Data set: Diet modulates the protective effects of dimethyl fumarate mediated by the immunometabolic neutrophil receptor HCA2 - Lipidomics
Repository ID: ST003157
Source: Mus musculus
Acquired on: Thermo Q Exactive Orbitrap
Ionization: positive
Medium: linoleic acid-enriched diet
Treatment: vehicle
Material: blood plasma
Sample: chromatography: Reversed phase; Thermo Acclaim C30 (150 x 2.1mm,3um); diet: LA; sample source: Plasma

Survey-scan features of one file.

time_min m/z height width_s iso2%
20.04 967.715 1.1e6 10 -
20.04 1051.905 6.5e5 13 -
20.04 887.710 5.8e5 20 -
20.04 988.810 4.9e5 10 -
20.04 1099.915 3.6e5 13 -
20.09 941.777 2.5e6 11 -
20.09 936.824 2.4e6 11 21
20.09 891.683 2.3e6 13 -
20.09 1703.417 1.8e6 16 -
20.09 913.725 1.1e6 13 -
20.09 1804.460 6.4e5 10 -
20.09 944.701 3.3e5 16 -
20.13 910.808 3.7e6 13 20
20.13 915.761 3.2e6 13 19
20.13 1728.427 2.1e6 13 -
20.13 917.698 2.0e6 21 -
20.13 1754.442 1.9e6 16 -
20.13 863.711 1.4e6 29 -
20.18 1652.394 5.1e6 10 -
20.18 908.769 2.3e6 21 -
20.18 1049.898 2.2e6 26 -
20.18 940.797 1.2e6 13 -
20.18 939.739 8.6e5 18 -
20.18 571.471 8.4e5 21 -
20.22 820.674 7.2e6 13 -
20.22 1678.406 5.5e6 16 -
20.22 841.668 4.6e6 19 -
20.22 867.669 4.5e6 13 -
20.22 934.783 4.1e6 16 -
20.22 836.747 3.8e6 13 -
20.22 1647.443 3.0e6 13 -
20.22 893.679 2.8e6 13 -
20.22 1075.916 2.7e6 24 -
20.22 1644.360 1.7e6 10 -
20.22 1023.884 1.7e6 24 -
20.22 864.769 8.9e5 18 -
20.26 803.711 6.4e6 10 -
20.26 815.654 5.4e6 16 -
20.26 777.699 4.6e6 10 -
20.26 977.755 4.0e6 18 -
20.26 862.764 2.4e6 13 -
20.26 1593.342 1.9e6 10 -
20.26 1618.350 1.4e6 16 80
20.26 1003.643 1.4e6 10 -
20.26 597.488 8.3e5 18 -
20.26 338.340 5.5e5 21 -
20.31 858.752 7.9e6 16 -
20.31 829.730 3.8e6 11 -
20.31 1699.475 3.0e6 19 -
20.31 789.637 3.0e6 11 -
20.31 916.796 2.0e6 16 -
20.31 493.424 1.6e6 11 -
20.31 1724.469 8.9e5 27 -
20.35 1680.426 1.3e7 13 52
20.35 884.769 1.0e7 19 -
20.35 1675.470 8.8e6 13 70
20.35 1704.421 4.7e6 21 -
20.35 519.440 4.4e6 11 -
20.35 1730.439 4.0e6 21 -
20.35 1725.486 2.9e6 16 -
20.35 960.798 2.5e6 16 -
20.35 868.691 2.0e6 11 -
20.35 919.700 1.8e6 13 -
20.35 1751.503 1.7e6 21 -
20.35 890.778 1.7e6 16 -
20.40 998.816 1.1e7 11 -
20.40 1756.455 3.5e6 11 -
20.44 910.784 1.0e7 19 -
20.44 1782.470 2.8e6 11 -
20.44 969.731 2.3e6 11 81
20.44 915.741 2.1e6 17 -
20.44 943.714 2.0e6 17 -
20.44 889.724 1.8e6 11 -
20.44 1777.519 1.6e6 14 -
20.44 917.850 1.5e6 11 -
20.44 623.502 1.2e6 19 -
20.44 866.831 8.7e5 14 -
20.44 1037.898 7.8e5 14 -
20.48 813.694 1.2e7 14 20
20.48 535.472 3.4e6 14 -
20.48 1668.428 3.0e6 14 63
20.48 1808.488 2.7e6 14 -
20.48 815.779 2.6e6 9 -
20.48 649.518 1.9e6 14 -
20.48 1642.414 1.9e6 14 -
20.48 1803.533 1.4e6 11 -
20.48 1663.481 1.4e6 11 -
20.48 1617.400 1.3e6 11 -
20.48 1745.463 1.2e6 11 -
20.48 1771.479 1.1e6 11 -
20.48 915.798 8.7e5 17 -
20.48 1591.384 8.5e5 11 -
20.48 1616.402 8.1e5 11 -
20.53 865.725 8.3e6 11 19
20.53 1758.473 8.1e6 11 93
20.53 599.503 7.6e6 19 -
20.53 1732.456 7.1e6 19 69
20.53 787.678 6.0e6 11 17
20.53 855.743 5.1e6 19 19
20.53 563.503 4.1e6 14 -
20.53 1727.501 3.7e6 19 -
20.53 893.699 3.5e6 14 -
20.53 1694.444 2.8e6 11 83
20.53 537.488 2.5e6 11 -
20.53 1720.459 2.5e6 11 78
20.53 509.456 2.4e6 14 -
20.53 561.487 2.3e6 11 -
20.53 589.519 2.2e6 11 -
20.53 1834.499 1.7e6 14 -
20.53 752.712 1.4e6 11 -
20.53 1689.490 1.3e6 14 -
20.53 942.812 1.2e6 14 -
20.53 1829.549 9.3e5 11 -
20.53 786.601 7.5e5 14 -
20.58 1000.831 9.7e6 14 -
20.58 1786.497 7.7e6 22 -
20.58 964.855 5.9e6 11 -
20.58 938.843 5.1e6 11 -
20.58 1753.519 4.4e6 11 -
20.58 891.741 4.1e6 19 -
20.58 941.756 2.8e6 11 -
20.58 1861.523 2.3e6 9 -
20.58 1746.473 2.1e6 11 -
20.58 565.519 1.5e6 14 -
20.58 1005.786 1.4e6 14 -
20.58 814.801 1.1e6 11 -
20.58 1100.920 6.1e5 14 -
20.58 766.691 5.5e5 14 -
20.63 1811.510 1.1e7 8 -
20.63 625.518 6.7e6 19 -
20.63 1805.550 5.1e6 8 -
20.63 882.760 4.5e6 14 -
20.63 962.816 4.1e6 17 -
20.63 966.825 2.4e6 22 -
20.67 1051.913 8.1e6 28 26
20.67 1703.506 5.8e6 14 -
20.67 869.699 4.8e6 16 -
20.67 1716.507 4.7e6 11 -
20.67 1741.517 3.4e6 19 76
20.67 857.827 3.3e6 14 -
20.67 858.829 2.9e6 16 -
20.72 1755.537 1.1e7 16 -
20.72 1729.523 1.1e7 14 -
20.72 831.744 1.1e7 14 61
20.72 1614.462 7.1e6 11 -
20.72 890.796 4.7e6 11 -
20.72 805.727 4.6e6 11 -
20.72 856.734 4.6e6 13 -
20.72 921.715 4.2e6 16 -
20.72 712.603 2.6e6 11 -
20.72 830.734 2.5e6 14 -
20.76 1609.508 1.2e7 11 -
20.76 1781.550 1.0e7 14 -
20.76 822.674 9.0e6 11 -
20.76 1787.506 8.8e6 13 -
20.76 1761.490 7.5e6 19 -
20.76 606.553 7.5e6 8 -
20.76 651.533 4.0e6 16 -
20.76 652.538 3.2e6 14 -
20.76 1833.577 2.8e6 19 -
20.76 917.812 2.3e6 19 -
20.81 857.760 1.1e7 13 -
20.81 1813.524 6.3e6 11 -
20.81 1807.565 5.8e6 22 -
20.81 882.748 4.9e6 11 -
20.81 895.711 3.2e6 16 -
20.81 839.746 1.3e6 13 -
20.81 1769.542 1.2e6 16 -
20.85 981.784 4.7e6 25 -
20.85 917.758 2.0e6 19 -
20.85 894.861 1.9e6 11 -
20.85 869.850 1.6e6 11 -
20.90 589.518 1.3e7 11 -
20.90 693.558 6.8e6 11 -
20.90 964.832 5.1e6 11 -
20.90 1719.531 4.7e6 19 -
20.90 1726.498 3.3e6 11 -
20.90 886.856 1.6e6 11 -
20.95 893.758 9.6e6 11 -
20.95 1840.551 9.2e6 8 -
20.95 1835.596 9.1e6 8 -
20.95 884.780 8.6e6 14 -
20.95 841.726 7.7e6 11 -
20.95 1745.550 5.5e6 19 -
20.95 901.712 4.8e6 14 -
20.95 537.487 4.4e6 11 -
20.95 901.898 3.8e6 11 -
20.95 973.742 3.2e6 11 -
20.99 754.728 9.8e6 8 -
20.99 983.801 5.3e6 16 -
20.99 1065.932 3.8e6 19 -
20.99 919.771 3.8e6 16 -
21.04 1600.405 1.2e7 8 -
21.04 940.831 1.1e7 16 -
21.04 1604.354 1.1e7 11 -
21.04 1288.093 7.1e6 8 -
21.04 923.742 2.8e6 11 -
21.08 876.917 9.6e6 10 -
21.08 903.745 8.0e6 19 -
21.08 937.872 5.0e6 10 -
